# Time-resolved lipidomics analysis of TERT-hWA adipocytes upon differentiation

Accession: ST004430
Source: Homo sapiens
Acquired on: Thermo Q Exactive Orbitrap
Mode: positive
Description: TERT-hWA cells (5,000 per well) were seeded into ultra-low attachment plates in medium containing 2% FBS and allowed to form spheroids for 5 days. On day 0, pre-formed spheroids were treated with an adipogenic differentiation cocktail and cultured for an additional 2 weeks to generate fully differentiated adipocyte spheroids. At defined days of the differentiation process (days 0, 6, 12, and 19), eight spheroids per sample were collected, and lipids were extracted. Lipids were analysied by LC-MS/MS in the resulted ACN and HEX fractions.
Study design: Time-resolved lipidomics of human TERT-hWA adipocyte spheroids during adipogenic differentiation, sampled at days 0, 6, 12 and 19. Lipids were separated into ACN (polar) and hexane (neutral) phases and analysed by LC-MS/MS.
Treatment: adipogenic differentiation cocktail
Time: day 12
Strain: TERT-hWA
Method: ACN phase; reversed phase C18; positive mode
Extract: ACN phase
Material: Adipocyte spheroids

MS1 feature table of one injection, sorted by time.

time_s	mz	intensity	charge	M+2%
1919	616.816	1.1e5	-	-
1919	331.224	9.8e4	-	-
1919	351.178	7.9e4	-	-
1919	326.254	7.0e4	-	-
1919	252.051	6.3e4	-	-
1919	300.181	6.1e4	-	-
1919	298.246	5.9e4	-	-
1919	284.331	5.8e4	-	-
1919	560.423	4.8e4	-	-
1922	310.201	6.6e4	-	-
1922	357.204	5.5e4	-	-
1922	631.810	5.2e4	-	-
1925	614.819	1.5e5	-	-
1925	709.826	7.6e4	-	-
1925	738.825	7.0e4	-	-
1925	407.280	5.9e4	-	-
1925	545.894	5.3e4	-	-
1928	286.908	1.2e5	-	-
1928	352.983	1.0e5	-	-
1928	337.235	9.1e4	-	-
1928	453.399	9.1e4	-	-
1928	265.105	6.9e4	-	-
1928	478.927	6.6e4	-	-
1928	626.212	6.1e4	-	-
1928	341.267	5.6e4	-	-
1928	281.211	5.4e4	-	-
1928	585.477	5.2e4	-	-
1928	389.112	5.2e4	-	-
1928	665.461	5.2e4	-	-
1928	263.163	5.1e4	-	-
1928	273.139	5.0e4	-	-
1930	429.262	1.3e5	-	-
1930	488.956	1.0e5	-	-
1930	562.521	6.8e4	-	-
1930	555.466	6.7e4	-	-
1930	334.295	4.8e4	-	-
1933	391.108	1.3e5	-	-
1933	295.116	1.3e5	-	-
1933	385.154	1.0e5	-	-
1933	291.157	5.9e4	-	-
1933	425.907	5.9e4	-	-
1933	365.193	5.6e4	-	-
1933	279.194	5.5e4	-	-
1933	538.801	5.1e4	-	-
1933	274.171	5.0e4	-	-
1935	442.302	1.1e5	-	-
1935	385.235	1.1e5	-	-
1935	536.803	6.7e4	-	-
1935	344.035	5.5e4	-	-
1935	336.238	5.4e4	-	-
1935	555.178	5.4e4	-	-
1938	567.322	1.6e5	-	-
1938	505.864	1.5e5	-	-
1938	377.327	7.4e4	-	-
1938	400.885	5.6e4	-	-
1938	297.206	5.2e4	-	-
1938	332.897	5.2e4	-	-
1938	646.460	4.9e4	-	-
1941	311.256	1.3e5	-	-
1941	602.851	1.0e5	-	-
1941	286.238	7.8e4	-	-
1941	752.792	6.7e4	-	-
1941	286.202	6.0e4	-	-
1941	601.472	6.0e4	-	-
1941	328.248	5.5e4	-	-
1941	421.889	5.3e4	-	-
1941	353.230	5.0e4	-	-
1941	546.915	4.8e4	-	-
1943	385.184	1.3e5	-	-
1943	573.851	1.2e5	-	-
1943	682.807	1.2e5	-	-
1943	281.136	1.0e5	-	-
1943	387.136	6.4e4	-	-
1943	774.274	6.0e4	-	-
1943	380.228	5.7e4	-	-
1943	267.232	5.5e4	-	-
1946	283.152	1.4e5	-	-
1946	641.838	9.6e4	-	-
1946	332.006	9.6e4	-	-
1946	383.169	9.4e4	-	-
1946	353.194	6.3e4	-	-
1946	307.152	5.7e4	-	-
1946	357.919	5.4e4	-	-
1946	371.101	5.4e4	-	-
1951	818.781	7.4e4	-	-
1954	313.236	1.5e5	-	-
1954	399.308	1.3e5	-	-
1954	762.821	1.1e5	-	-
1954	269.075	6.9e4	-	-
1954	462.147	6.8e4	-	-
1954	402.358	6.4e4	-	-
1954	457.350	6.4e4	-	-
1957	457.277	1.6e5	-	-
1957	629.863	1.5e5	-	-
1957	719.855	1.5e5	-	-
1957	257.136	1.5e5	-	-
1957	443.335	1.4e5	-	-
1957	295.152	1.4e5	-	-
1957	413.885	1.4e5	-	-
1957	315.179	1.3e5	-	-
1957	787.841	1.3e5	-	-
1957	345.898	1.2e5	-	-
1957	1071.781	1.2e5	-	-
1957	855.828	1.2e5	-	-
1957	847.332	1.2e5	-	-
1957	261.131	1.2e5	-	-
1957	748.855	1.1e5	-	-
1957	259.153	1.1e5	-	-
1957	827.840	1.1e5	-	-
1957	816.842	1.1e5	-	-
1957	270.978	1.1e5	-	-
1957	830.809	1.1e5	-	-
1957	481.873	1.0e5	-	-
1957	1100.758	9.9e4	-	-
1957	677.363	9.7e4	-	-
1957	556.944	9.2e4	-	-
1957	331.210	8.6e4	-	-
1957	725.859	8.1e4	-	-
1957	271.190	8.1e4	-	-
1957	429.319	7.9e4	-	-
1957	549.861	7.6e4	-	-
1957	991.801	7.1e4	-	-
1957	624.931	7.1e4	-	-
1957	793.846	6.8e4	-	-
1959	854.814	1.6e5	-	-
1959	982.803	1.6e5	-	-
1959	943.797	1.4e5	-	-
1959	671.848	1.3e5	-	-
1959	1050.791	1.3e5	-	-
1959	284.331	1.3e5	-	-
1959	264.929	1.2e5	-	-
1959	759.854	1.2e5	-	-
1959	1118.777	9.9e4	-	-
1959	1152.771	9.9e4	-	-
1959	468.891	8.8e4	-	-
1959	536.879	8.0e4	-	-
1959	358.251	7.9e4	-	-
1959	416.374	6.9e4	-	-
1959	876.313	6.0e4	2	-
1959	399.178	5.4e4	-	-
1962	841.817	1.5e5	-	-
1962	875.811	1.5e5	1	-
1962	276.192	1.4e5	-	-
1962	909.803	1.2e5	-	-
1962	1016.795	1.2e5	-	-
1962	922.802	1.1e5	-	-
1962	346.010	1.0e5	-	-
1962	1079.773	1.0e5	-	-
1962	1011.785	9.2e4	-	-
1965	1058.777	6.5e4	-	-
1965	315.085	5.6e4	-	-
1965	815.811	5.5e4	-	-
1965	747.823	4.9e4	-	-
1965	781.817	4.8e4	-	-
1970	714.821	4.4e4	-	-
1970	314.098	4.2e4	-	-
1970	252.160	3.7e4	-	-
1970	850.797	3.5e4	-	-
1970	918.785	3.4e4	-	-
1970	545.897	1.8e4	-	-
1973	306.895	9.4e4	-	-
1973	442.871	9.0e4	-	-
1973	510.858	8.4e4	-	-
1973	374.883	7.5e4	-	-
1973	578.846	7.0e4	-	-
1973	646.833	5.6e4	-	-
1973	782.809	3.7e4	-	-
1973	308.891	3.6e4	-	-
1973	512.854	3.0e4	-	-
1973	376.878	2.8e4	-	-
1973	580.841	2.2e4	-	-
1973	409.922	2.0e4	-	-
1975	520.833	3.4e4	-	-
1975	444.866	3.2e4	-	-
1975	588.821	2.8e4	-	-
1975	698.794	2.3e4	-	-
1975	439.873	2.0e4	-	-
1975	576.846	1.9e4	-	-
1975	764.835	1.8e4	-	-
1975	644.834	1.7e4	-	-
1975	890.787	1.7e4	-	-
1975	341.934	1.4e4	-	-
1975	788.764	1.3e4	-	-
1975	712.822	1.3e4	-	-
1975	856.751	1.2e4	-	-
1978	550.852	3.4e4	-	-
1978	782.765	3.0e4	-	-
1978	448.827	2.8e4	-	-
1978	630.806	2.7e4	-	-
1978	686.827	2.7e4	-	-
1978	266.102	2.6e4	-	-
1978	516.815	2.5e4	-	-
1978	584.803	2.4e4	-	-
1978	754.814	2.3e4	-	-
1978	850.752	2.2e4	-	-
1978	766.780	1.9e4	-	-
1978	303.898	1.9e4	-	-
1978	822.801	1.8e4	-	-
1978	437.875	1.8e4	-	-
1978	918.740	1.8e4	-	-
